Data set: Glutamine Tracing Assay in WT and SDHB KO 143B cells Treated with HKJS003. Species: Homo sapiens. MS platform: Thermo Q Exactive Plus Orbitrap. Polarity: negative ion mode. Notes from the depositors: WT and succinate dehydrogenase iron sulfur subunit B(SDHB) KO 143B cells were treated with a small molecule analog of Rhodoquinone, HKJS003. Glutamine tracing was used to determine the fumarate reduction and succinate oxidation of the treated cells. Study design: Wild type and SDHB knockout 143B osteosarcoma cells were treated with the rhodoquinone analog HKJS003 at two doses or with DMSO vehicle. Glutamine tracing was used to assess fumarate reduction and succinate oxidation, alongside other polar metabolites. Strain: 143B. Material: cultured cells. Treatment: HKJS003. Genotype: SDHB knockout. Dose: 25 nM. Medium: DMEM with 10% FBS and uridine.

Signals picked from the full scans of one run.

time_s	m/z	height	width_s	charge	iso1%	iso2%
635	273.884	1.1e5	29	-	-	-
635	350.861	7.1e4	25	-	-	-
635	101.018	6.7e4	68	-	-	-
635	115.029	5.4e4	17	-	-	-
635	118.932	5.4e4	6	-	-	-
635	130.094	4.9e4	22	-	-	-
636	294.832	9.9e4	28	-	-	-
636	201.089	6.0e4	13	-	-	-
636	190.062	5.3e4	12	-	-	-
636	129.031	4.8e4	12	-	-	-
636	236.870	4.7e4	17	-	-	-
638	236.023	3.3e5	12	1	4	2
638	115.014	1.1e5	20	-	-	-
638	107.037	9.9e4	12	-	-	-
638	84.019	7.1e4	12	-	-	-
638	224.916	4.8e4	23	-	-	-
639	126.019	5.3e4	7	-	-	-
639	167.057	5.0e4	16	-	-	-
639	200.173	4.6e4	9	-	-	-
641	166.974	3.1e5	12	-	-	-
641	266.901	3.0e5	10	-	-	-
641	111.044	5.3e4	26	-	-	-
641	101.034	4.9e4	13	-	-	-
642	88.987	1.2e5	23	-	-	-
642	244.952	9.7e4	9	-	-	-
642	153.091	6.9e4	116	-	-	-
644	565.049	7.0e4	4	-	-	-
644	286.120	5.0e4	9	-	-	-
645	174.067	2.4e5	20	-	-	-
645	120.019	2.3e5	22	-	-	-
645	191.057	2.2e5	20	-	-	-
645	147.030	2.0e5	20	-	-	-
645	89.013	1.9e5	12	-	-	-
645	159.030	1.6e5	32	-	-	-
645	158.035	1.6e5	22	-	-	-
645	241.084	1.6e5	3	-	-	-
645	226.073	1.5e5	3	-	-	-
645	155.036	1.5e5	15	-	-	-
645	132.019	1.4e5	26	-	-	-
645	176.046	1.4e5	33	-	-	-
645	162.030	1.4e5	12	-	-	-
645	218.068	1.3e5	15	-	-	-
645	172.051	1.3e5	19	-	-	-
645	217.073	1.2e5	23	-	-	-
645	149.035	1.1e5	13	-	-	-
645	219.088	1.1e5	17	-	-	-
645	147.055	1.1e5	6	-	-	-
645	170.046	1.1e5	31	-	-	-
645	132.039	1.1e5	26	-	-	-
645	230.068	1.0e5	7	-	-	-
645	153.030	1.0e5	26	-	-	-
645	123.030	9.8e4	22	-	-	-
645	227.105	9.6e4	3	-	-	-
645	212.057	9.6e4	10	-	-	-
645	182.047	9.2e4	35	-	-	-
645	253.085	9.0e4	6	-	-	-
645	246.100	8.7e4	4	-	-	-
645	639.142	8.7e4	13	-	-	-
645	257.116	8.4e4	12	-	-	-
645	149.054	8.2e4	23	-	-	-
645	207.088	7.9e4	19	-	-	-
645	282.111	7.8e4	7	1	13	15
645	141.030	7.8e4	26	-	-	-
645	215.093	7.7e4	20	-	-	-
645	174.041	7.5e4	12	-	-	-
645	231.089	7.0e4	9	-	-	-
645	126.019	6.8e4	6	-	-	-
645	227.068	6.5e4	7	-	-	-
645	229.073	6.0e4	4	-	-	-
645	220.084	6.0e4	10	-	-	-
645	250.085	6.0e4	4	-	-	-
645	239.069	5.9e4	4	-	-	-
645	285.111	5.8e4	4	-	-	-
645	182.057	5.8e4	7	-	-	-
645	271.095	5.6e4	9	-	-	-
645	221.068	5.5e4	6	-	-	-
645	192.077	5.5e4	6	-	-	-
645	231.100	5.4e4	10	-	-	-
645	234.100	5.3e4	9	-	-	-
645	268.096	5.2e4	9	-	-	-
645	256.096	5.1e4	4	-	-	-
645	285.123	5.1e4	7	-	-	-
645	257.079	5.0e4	4	-	-	-
645	222.078	4.9e4	13	-	-	-
645	235.083	4.8e4	4	-	-	-
645	254.105	4.8e4	7	-	-	-
645	228.052	4.8e4	4	-	-	-
645	242.069	4.8e4	4	-	-	-
645	256.084	4.7e4	4	-	-	-
645	275.089	1.7e5	10	-	-	-
645	638.145	9.5e4	13	-	-	-
645	677.098	7.6e4	15	-	-	-
645	644.159	5.2e4	13	1	50	-
646	185.046	8.4e4	35	-	-	-
646	97.028	6.4e4	19	-	-	-
646	172.070	6.1e4	29	-	-	-
646	199.097	5.3e4	23	-	-	-
647	305.069	1.8e5	10	2	52	-
648	261.073	3.6e5	12	1	12	-
648	307.578	3.3e5	10	-	-	-
648	620.171	3.0e5	10	-	-	-
648	614.157	2.6e5	12	-	-	-
648	273.002	1.4e5	12	-	-	-
648	211.073	1.2e5	58	-	-	-
648	667.066	1.2e5	12	-	-	-
648	308.575	1.1e5	10	2	36	-
648	148.062	9.7e4	29	-	-	-
648	94.040	8.4e4	10	-	-	-
648	180.077	7.7e4	28	-	-	-
648	248.054	7.6e4	11	-	-	-
648	97.003	7.4e4	9	-	-	-
648	117.045	7.3e4	17	-	-	-
648	104.024	7.1e4	13	-	-	-
648	264.101	5.0e4	13	-	-	-
648	242.873	4.7e4	15	-	-	-
648	615.155	3.1e5	11	-	-	-
648	674.078	2.5e5	12	1	56	19
648	672.083	1.9e5	13	-	-	-
648	669.062	1.1e5	13	1	40	-
648	633.128	5.5e4	15	-	-	-
648	671.074	5.1e4	13	-	-	-
649	229.046	2.9e5	12	1	11	3
649	673.081	2.8e5	12	-	-	-
649	310.585	1.7e5	10	2	44	-
649	310.086	1.6e5	9	-	-	-
649	679.095	1.3e5	12	1	65	36
649	668.064	1.3e5	13	-	-	-
649	138.970	1.2e5	28	-	-	-
649	252.068	9.4e4	10	-	-	-
649	714.132	7.2e4	6	-	-	-
649	336.036	5.7e4	10	-	-	-
649	309.581	4.9e4	12	-	-	-
650	308.076	2.5e5	10	-	-	-
650	678.097	1.4e5	12	-	-	-
650	346.983	6.4e4	7	-	-	-
651	251.071	7.8e4	12	-	-	-
651	715.129	7.4e4	7	-	-	-
651	141.066	5.1e4	7	-	-	-
651	306.575	4.8e4	10	-	-	-
652	117.020	1.7e5	6	-	-	-
652	107.037	9.6e4	7	-	-	-
652	188.094	8.6e4	35	-	-	-
652	404.044	8.0e4	12	-	-	-
652	252.915	6.6e4	7	-	-	-
652	409.061	6.3e4	13	-	-	-
652	150.001	6.2e4	13	-	-	-
652	119.043	5.6e4	7	-	-	-
652	219.088	5.4e4	7	-	-	-
652	273.111	4.7e4	4	-	-	-
653	370.969	5.8e4	9	-	-	-
654	98.955	3.5e5	12	-	-	-
654	174.937	2.8e5	12	-	-	-
654	194.936	2.3e5	12	-	-	-
654	345.025	1.3e5	7	-	-	-
654	216.981	8.2e4	10	-	-	-
654	97.958	7.4e4	10	-	-	-
654	374.943	6.7e4	10	-	-	-
654	372.985	1.1e5	8	-	-	-
655	216.909	3.0e5	10	-	-	-
655	118.941	1.8e5	17	-	-	-
655	251.962	1.4e5	10	2	21	-
655	199.133	7.9e4	80	-	-	-
655	98.964	6.9e4	10	-	-	-
655	213.149	6.0e4	15	-	-	-
655	254.904	5.8e4	10	-	-	-
655	113.060	5.5e4	16	-	-	-
655	282.953	5.5e4	9	-	-	-
655	504.931	2.1e5	13	1	26	-
655	550.937	4.7e4	15	1	22	15
657	259.840	1.4e5	5	-	-	-
657	216.919	1.1e5	16	-	-	-
657	602.915	7.8e4	13	-	-	-
657	89.014	7.0e4	6	-	-	-
657	191.009	7.0e4	6	-	-	-
657	90.018	6.2e4	17	-	-	-
657	87.039	6.1e4	52	-	-	-
657	99.044	5.7e4	31	-	-	-
657	158.934	5.7e4	6	-	-	-
657	115.003	5.3e4	9	-	-	-
657	358.916	4.9e4	6	-	-	-
657	356.909	4.7e4	7	-	-	-
657	402.996	1.6e5	13	1	18	-
657	357.913	1.2e5	7	-	-	-
658	353.900	1.4e5	7	1	17	28
658	98.966	6.4e4	52	-	-	-
658	504.945	6.3e4	32	-	-	-
660	299.007	2.0e5	35	1	26	-
660	184.954	1.5e5	22	-	-	-
660	86.032	9.6e4	16	-	-	-
660	372.971	9.0e4	30	-	-	-
660	187.964	8.4e4	20	-	-	-
660	191.028	7.7e4	15	-	-	-
660	195.041	7.2e4	13	-	-	-
660	297.000	7.1e4	39	-	-	-
660	115.920	6.3e4	9	-	-	-
660	80.010	5.6e4	13	-	-	-
660	298.011	4.7e4	35	-	-	-
661	294.994	2.0e5	36	-	-	-
661	186.961	1.1e5	22	-	-	-
661	451.973	7.2e4	13	-	-	-
